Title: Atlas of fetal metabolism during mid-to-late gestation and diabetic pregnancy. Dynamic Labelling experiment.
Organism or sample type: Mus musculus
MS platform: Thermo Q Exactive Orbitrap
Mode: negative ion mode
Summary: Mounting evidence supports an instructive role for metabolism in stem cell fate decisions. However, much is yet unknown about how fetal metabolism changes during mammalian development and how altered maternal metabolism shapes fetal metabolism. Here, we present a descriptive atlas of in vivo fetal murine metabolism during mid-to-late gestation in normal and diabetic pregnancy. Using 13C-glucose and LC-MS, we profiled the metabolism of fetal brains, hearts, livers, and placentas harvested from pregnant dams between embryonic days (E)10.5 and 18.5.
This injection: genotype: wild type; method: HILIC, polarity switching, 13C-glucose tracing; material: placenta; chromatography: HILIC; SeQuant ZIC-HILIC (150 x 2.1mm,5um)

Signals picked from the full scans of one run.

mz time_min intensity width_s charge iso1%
930.4154 15.97 2.8e4 14 - -
892.4621 15.97 2.8e4 14 - -
84.0076 15.97 2.8e4 31 - -
396.7949 15.97 2.6e4 17 - -
408.7593 15.97 2.4e4 21 - -
703.5778 15.97 2.4e4 17 - -
638.6184 15.97 2.4e4 21 - -
481.7283 15.97 2.3e4 21 - -
138.9900 15.97 2.1e4 14 - -
150.9580 15.97 2.1e4 24 - -
196.9047 15.97 2.1e4 24 - -
326.8139 15.97 2.0e4 17 - -
166.0494 15.97 1.9e4 17 - -
523.7203 15.97 1.8e4 21 - -
694.5846 15.97 1.8e4 14 - -
574.6514 15.97 1.7e4 14 - -
195.0498 15.97 1.6e4 83 - -
207.1379 15.97 1.6e4 329 - -
202.9167 15.97 1.4e4 21 - -
634.6211 16.03 1.4e5 28 1 20
772.5323 16.03 6.5e4 24 1 31
561.6760 16.03 5.0e4 24 - -
141.9533 16.03 4.4e4 28 - -
874.4873 16.03 4.3e4 21 - -
81.9686 16.03 4.3e4 31 - -
160.9409 16.03 3.7e4 24 - -
708.5589 16.03 3.6e4 17 - -
830.4972 16.03 3.5e4 21 - -
692.5855 16.03 3.5e4 21 - -
643.6078 16.03 2.6e4 17 - -
96.9834 16.03 2.5e4 545 - -
966.4109 16.03 2.2e4 17 - -
754.5519 16.03 2.1e4 17 - -
117.9534 16.03 2.0e4 28 - -
711.5645 16.03 2.0e4 17 - -
699.5873 16.03 1.8e4 17 - -
194.9356 16.03 1.6e4 28 - -
690.5875 16.09 3.8e4 24 - -
696.6212 16.09 2.8e4 24 - -
914.4405 16.09 2.4e4 17 - -
134.9241 16.09 2.3e4 31 - -
836.5319 16.09 1.6e4 14 - -
125.9584 16.15 1.3e5 34 - -
894.4692 16.15 5.7e4 24 - -
620.6458 16.15 5.5e4 14 - -
756.5587 16.15 4.6e4 14 - -
758.5569 16.15 3.3e4 24 - -
674.6128 16.15 3.3e4 17 - -
718.6028 16.15 2.9e4 28 - -
856.5138 16.15 2.7e4 24 - -
546.6708 16.15 2.6e4 17 - -
482.7338 16.20 9.0e4 14 - -
602.6738 16.20 8.3e4 14 - -
400.7885 16.20 8.1e4 17 - -
407.7909 16.20 5.0e4 14 - -
580.6923 16.20 4.8e4 10 - -
530.6971 16.20 2.4e4 28 - -
235.1203 16.26 1.2e5 203 1 17
520.7281 16.26 1.0e5 17 - -
504.7545 16.26 1.0e5 14 - -
344.8220 16.26 9.0e4 17 - -
269.8793 16.26 8.0e4 17 - -
586.6997 16.26 8.0e4 14 - -
466.7597 16.26 6.4e4 14 - -
384.8148 16.26 5.9e4 14 - -
391.8172 16.26 5.9e4 17 - -
325.8455 16.26 5.3e4 14 - -
447.7833 16.26 4.4e4 14 - -
292.1911 16.26 2.5e4 323 - -
298.8760 16.26 2.5e4 14 - -
271.8774 16.26 1.4e4 14 - -
122.0314 16.26 1.0e4 17 - -
448.7880 16.32 2.1e5 14 - -
488.7805 16.32 1.1e5 14 - -
262.8771 16.32 6.6e4 17 - -
309.8717 16.32 5.9e4 17 - -
554.7513 16.32 5.5e4 14 - -
328.8482 16.32 5.5e4 17 - -
450.7859 16.32 4.1e4 14 - -
368.8407 16.32 3.7e4 14 - -
431.8091 16.32 3.1e4 14 - -
588.7396 16.32 2.5e4 14 - -
304.8686 16.32 2.5e4 14 - -
118.0495 16.32 2.3e4 327 - -
222.9225 16.32 2.2e4 21 - -
344.8614 16.32 2.0e4 17 - -
409.9294 16.32 2.0e4 14 - -
449.9218 16.32 1.6e4 14 - -
109.9845 16.32 1.6e4 87 - -
178.9327 16.38 1.7e5 32 - -
472.8066 16.38 9.8e4 21 - -
253.9053 16.38 7.2e4 28 - -
375.8430 16.38 6.1e4 17 - -
538.7772 16.38 5.8e4 14 - -
187.9331 16.38 3.0e4 32 - -
415.8359 16.38 2.9e4 17 - -
434.8116 16.38 2.9e4 17 - -
578.7704 16.38 2.9e4 18 - -
594.7447 16.38 2.9e4 14 - -
466.8016 16.38 2.4e4 18 - -
481.8066 16.38 2.4e4 14 - -
282.9024 16.38 2.4e4 28 - -
644.7418 16.38 2.2e4 28 - -
288.8948 16.38 1.8e4 35 - -
424.8269 16.38 1.7e4 14 - -
388.8642 16.38 1.5e4 56 - -
506.7946 16.38 1.4e4 14 - -
269.9002 16.38 1.2e4 28 - -
566.7586 16.38 1.1e4 14 - -
210.0796 16.38 1.1e4 124 - -
132.9220 16.38 1.0e4 87 - -
172.9277 16.38 9.2e3 42 - -
194.0810 16.38 7.8e3 87 - -
293.8978 16.43 9.3e4 38 - -
359.8691 16.43 6.1e4 45 - -
393.9555 16.43 3.6e4 59 - -
433.9478 16.43 2.9e4 49 - -
327.9842 16.43 2.5e4 90 - -
562.7957 16.43 2.3e4 38 - -
398.8386 16.43 2.1e4 162 - -
572.7663 16.43 2.1e4 28 - -
284.8975 16.43 2.0e4 42 - -
399.8621 16.43 2.0e4 28 - -
328.8875 16.43 1.9e4 38 - -
322.8926 16.43 1.7e4 83 - -
280.8815 16.43 1.6e4 87 - -
240.8888 16.43 1.5e4 87 - -
166.0600 16.43 1.3e4 28 - -
620.7360 16.43 1.2e4 59 - -
363.8584 16.43 1.1e4 18 - -
856.6721 16.43 1.0e4 21 - -
456.8330 16.49 1.0e5 38 - -
522.8024 16.49 4.3e4 42 - -
450.8280 16.49 2.5e4 45 - -
146.9645 16.49 2.3e4 24 - -
499.9196 16.49 2.2e4 73 - -
465.8319 16.49 1.8e4 28 - -
332.8663 16.49 1.7e4 52 - -
101.9794 16.49 1.7e4 35 - -
384.8570 16.49 1.6e4 73 - -
375.8660 16.49 1.6e4 25 - -
539.9117 16.49 1.5e4 83 - -
605.8833 16.49 1.3e4 56 - -
490.8208 16.49 1.3e4 32 - -
678.7310 16.49 1.2e4 24 - -
465.8075 16.49 1.1e4 35 - -
320.8736 16.49 9.3e3 24 - -
412.8252 16.49 7.6e3 28 - -
628.7679 16.55 2.7e4 35 - -
408.8532 16.55 2.0e4 31 - -
504.8025 16.55 1.6e4 52 - -
311.1679 16.55 1.3e4 305 - -
662.7570 16.55 1.1e4 35 - -
840.6968 16.55 1.1e4 28 - -
656.7505 16.55 8.9e3 21 - -
645.8756 16.55 8.8e3 35 - -
734.7339 16.55 8.5e3 25 - -
556.7925 16.61 2.0e4 49 - -
436.8417 16.61 1.5e4 69 - -
550.7855 16.61 9.8e3 59 - -
692.7167 16.61 9.4e3 63 - -
452.8167 16.61 8.8e3 28 - -
148.0502 16.61 8.7e3 18 - -
668.7615 16.61 8.5e3 21 - -
684.7349 16.61 8.4e3 32 - -
237.9312 16.67 8.0e4 114 - -
184.9663 16.67 5.9e4 203 - -
498.7981 16.67 2.9e4 203 - -
306.9207 16.67 2.7e4 111 - -
286.9242 16.67 2.3e4 73 - -
612.7940 16.67 2.0e4 59 - -
372.8917 16.67 1.8e4 76 - -
404.8377 16.67 1.7e4 87 - -
145.9822 16.67 1.6e4 131 - -
540.8176 16.67 1.3e4 66 - -
449.8588 16.67 1.1e4 56 - -
383.8875 16.67 1.1e4 59 - -
281.2478 16.67 1.1e4 246 - -
180.9595 16.67 9.9e3 76 - -
493.8098 16.67 9.3e3 21 - -
74.9950 16.67 8.1e3 35 - -
168.0570 16.67 7.5e3 38 - -
312.9133 16.73 1.5e5 117 - -
440.8589 16.73 9.7e4 70 - -
506.8299 16.73 4.3e4 63 - -
166.9560 16.73 2.7e4 245 - -
367.8804 16.73 2.2e4 52 - -
94.9822 16.73 1.4e4 45 - -
449.8339 16.73 1.4e4 73 - -
457.8205 16.73 1.3e4 73 - -
629.9018 16.73 1.3e4 83 - -
166.0599 16.73 1.3e4 45 - -
445.8107 16.73 1.2e4 25 - -
280.9415 16.73 1.1e4 111 - -
580.8106 16.73 1.1e4 55 - -
686.7091 16.73 1.0e4 94 - -
163.1115 16.73 8.1e3 131 - -
268.9237 16.78 1.6e5 114 1 6
277.9239 16.78 1.5e5 111 1 5
343.8952 16.78 6.5e4 73 - -
464.8108 16.78 2.2e4 124 - -
347.8846 16.78 2.2e4 63 - -
264.9076 16.78 2.1e4 121 - -
546.8227 16.78 1.9e4 63 - -
488.8282 16.78 1.5e4 77 - -
230.9350 16.78 1.4e4 117 - -
406.8801 16.78 1.4e4 73 - -
429.8370 16.78 1.1e4 62 - -
543.7891 16.78 1.1e4 80 - -
426.9742 16.78 9.1e3 66 - -
246.9415 16.78 8.2e3 17 - -
384.8427 16.78 7.5e3 35 - -
171.9591 16.85 7.6e4 135 - -
363.8659 16.85 2.2e4 86 - -
434.8522 16.85 2.2e4 59 - -
304.9001 16.85 1.9e4 97 - -
474.8466 16.85 1.4e4 69 - -
370.8711 16.85 1.4e4 73 - -
422.8555 16.85 1.3e4 101 - -
366.8872 16.85 1.3e4 172 - -
361.0029 16.85 1.1e4 117 - -
582.7823 16.90 1.5e4 176 - -
670.7351 16.90 1.1e4 107 - -
205.1586 16.90 1.0e4 100 - -
664.7298 16.90 7.8e3 49 - -
82.0284 16.90 7.5e3 24 - -
417.9741 16.96 4.5e4 135 - -
229.9341 16.96 2.4e4 117 - -
523.9377 16.96 2.1e4 100 - -
359.8901 16.96 1.4e4 155 - -
291.1992 16.96 1.2e4 372 - -
424.8344 16.96 1.1e4 48 - -
377.9817 17.02 6.6e4 182 - -
382.8639 17.02 4.4e4 182 - -
260.9286 17.02 2.7e4 275 - -
202.9514 17.02 1.6e4 80 - -
570.7761 17.02 1.5e4 83 - -
198.9354 17.02 1.2e4 172 - -
234.8847 17.02 1.1e4 58 - -
174.9174 17.02 9.9e3 31 - -
99.0186 17.02 8.1e3 34 - -
156.9070 17.08 9.6e4 55 - -
160.9086 17.08 3.0e4 55 - -
158.9073 17.08 3.0e4 52 - -
157.9079 17.08 2.2e4 45 - -
368.8821 17.08 1.7e4 107 - -
272.9210 17.08 1.6e4 94 - -
588.7876 17.08 1.5e4 80 - -
105.9345 17.08 1.2e4 124 - -
295.9062 17.08 1.1e4 59 - -
383.8624 17.08 8.6e3 42 - -
325.1834 17.08 8.6e3 162 - -
100.0390 17.08 7.9e3 48 - -
123.0550 17.08 7.7e3 21 - -
448.8359 17.13 2.5e4 131 - -
604.7634 17.13 1.9e4 121 - -
323.8732 17.13 1.5e4 151 - -
534.8125 17.13 8.6e3 48 - -
274.8778 17.13 7.8e3 62 - -
589.9095 17.19 1.9e4 87 - -
158.9427 17.19 1.6e4 199 - -
211.9519 17.19 1.3e4 80 - -
598.7570 17.19 1.1e4 94 - -
438.8636 17.19 8.5e3 107 - -
240.9489 17.25 2.7e4 252 - -
396.8509 17.25 2.1e4 69 - -
477.8173 17.25 1.1e4 182 - -
425.8512 17.25 9.9e3 117 - -
246.9416 17.25 8.9e3 31 - -
408.8593 17.25 8.7e3 24 - -
221.1172 17.25 7.8e3 51 - -
482.8230 17.31 4.2e4 176 - -
266.9284 17.31 4.1e4 249 - -
343.8693 17.31 2.8e4 110 - -
340.9079 17.31 1.6e4 117 - -
548.7945 17.31 1.1e4 114 - -
293.8900 17.31 8.4e3 31 - -
483.9455 17.36 3.1e4 121 - -
355.8770 17.36 2.8e4 387 - -
290.8875 17.36 1.9e4 175 - -
348.8816 17.36 1.3e4 138 - -
262.9187 17.36 9.8e3 181 - -
96.9913 17.36 8.1e3 45 - -
118.9406 17.36 7.7e3 52 - -
224.9148 17.42 3.6e4 172 - -
321.0105 17.42 2.4e4 189 - -
352.0025 17.42 7.8e3 79 - -
153.0907 17.42 7.8e3 27 - -
300.9158 17.48 3.2e4 259 - -
542.7897 17.48 2.2e4 192 - -
460.8426 17.48 2.1e4 251 - -
282.9103 17.48 1.6e4 196 - -
351.8565 17.48 9.5e3 83 - -
164.9630 17.48 9.4e3 48 - -
220.9175 17.48 7.5e3 52 - -
426.8570 17.54 1.5e4 176 - -
274.9367 17.54 1.0e4 242 - -
483.8229 17.59 8.1e3 28 - -
362.8771 17.65 7.9e3 65 - -
125.0958 17.71 9.3e3 409 - -
442.8305 17.76 2.0e4 242 - -
492.7918 17.76 1.3e4 388 - -
234.9204 17.82 1.3e4 295 - -
360.8868 17.88 2.7e4 235 - -
325.8932 17.88 1.1e4 225 - -
400.8405 17.94 1.4e4 133 - -
367.8533 17.94 1.0e4 34 - -
259.9200 17.94 8.1e3 31 - -
150.0005 17.94 7.8e3 38 - -
417.1786 17.99 7.6e3 45 - -
310.8845 18.05 1.7e4 395 - -
411.8306 18.05 1.2e4 137 - -
522.8158 18.05 1.1e4 93 - -
286.9113 18.05 7.5e3 34 - -
296.9073 18.11 1.5e4 355 - -
458.8058 18.11 1.2e4 238 - -
136.0390 18.11 8.2e3 123 - -
96.9913 18.11 7.6e3 45 - -
342.8713 18.17 3.2e4 324 - -
316.8922 18.22 6.0e4 391 - -
558.7642 18.22 1.0e4 189 - -
132.9221 18.22 9.1e3 20 - -
122.0315 18.22 8.9e3 144 - -
416.8520 18.28 3.8e4 303 - -
377.8586 18.28 2.5e4 370 - -
94.9824 18.33 1.7e4 305 - -
340.8669 18.33 1.5e4 157 - -
536.7815 18.33 1.1e4 213 - -
274.9244 18.33 9.5e3 100 - -
173.0807 18.33 9.1e3 232 - -
118.9502 18.39 1.2e4 196 - -
380.8610 18.45 1.0e4 166 - -
205.1586 18.45 8.2e3 161 - -
208.9335 18.50 1.6e4 79 - -
380.8444 18.50 9.9e3 143 - -
286.9110 18.50 9.4e3 14 - -
210.9305 18.50 8.1e3 21 - -
392.8333 18.56 3.2e4 402 - -
123.0550 18.56 8.8e3 79 - -
107.0237 18.56 7.8e3 24 - -
385.8596 18.62 1.8e4 331 - -
306.8836 18.62 8.3e3 24 - -
166.0604 18.68 1.4e4 89 - -
347.8576 18.68 1.3e4 196 - -
427.8207 18.68 9.3e3 44 - -
321.8942 18.68 9.0e3 174 - -
133.9903 18.68 8.6e3 100 - -
141.0543 18.68 7.8e3 58 - -
259.9317 18.68 7.7e3 110 - -
476.8175 18.73 3.9e4 331 - -
233.9232 18.73 2.2e4 221 - -
174.9608 18.73 1.3e4 262 - -
420.8530 18.73 1.1e4 179 - -
216.9209 18.73 8.4e3 72 - -
436.8254 18.79 5.9e4 356 - -
367.8540 18.79 9.8e3 21 - -
520.8073 18.85 2.4e4 289 - -
386.8461 18.85 1.3e4 392 - -
136.9350 18.85 8.8e3 183 - -
438.8235 18.85 8.3e3 48 - -
276.9002 18.91 7.0e4 377 - -
326.8801 18.91 9.9e3 27 - -
166.0458 18.91 9.3e3 209 - -
160.9682 18.91 7.5e3 86 - -
186.1600 18.96 2.7e4 74 - -
335.8997 18.96 7.5e3 21 - -
303.9111 19.02 1.1e4 292 - -
376.8591 19.13 1.5e5 384 - -
295.9106 19.13 1.4e4 319 - -
124.0502 19.13 7.6e3 27 - -
598.7583 19.19 9.8e3 37 - -
150.0005 19.19 7.5e3 41 - -
166.0602 19.25 1.3e4 27 - -
133.9903 19.25 8.7e3 60 - -
434.8626 19.25 8.7e3 89 - -
465.8111 19.25 8.1e3 14 - -
199.9528 19.25 7.8e3 70 - -
150.0659 19.25 7.7e3 27 - -
122.0342 19.30 1.5e4 116 - -
432.8261 19.30 1.5e4 217 - -
118.9407 19.30 9.8e3 212 - -
71.0124 19.30 8.6e3 199 - -
153.0907 19.30 8.4e3 20 - -
105.0543 19.30 8.0e3 54 - -
540.7987 19.36 9.8e3 43 - -
274.8787 19.36 8.7e3 47 - -
152.0009 19.36 7.7e3 33 - -
437.8252 19.42 1.8e4 394 - -
366.8500 19.42 1.6e4 294 - -
358.8469 19.42 1.5e4 348 - -
458.8508 19.42 1.3e4 291 - -
496.8044 19.42 1.2e4 257 - -
358.8792 19.42 1.2e4 247 - -
105.9345 19.42 1.1e4 84 - -
135.0285 19.42 8.0e3 27 - -
195.9047 19.47 9.0e4 80 - -
117.9272 19.47 6.6e4 110 - -
192.9101 19.47 3.5e4 73 - -
240.8698 19.47 1.7e4 63 - -
99.9244 19.47 1.5e4 77 - -
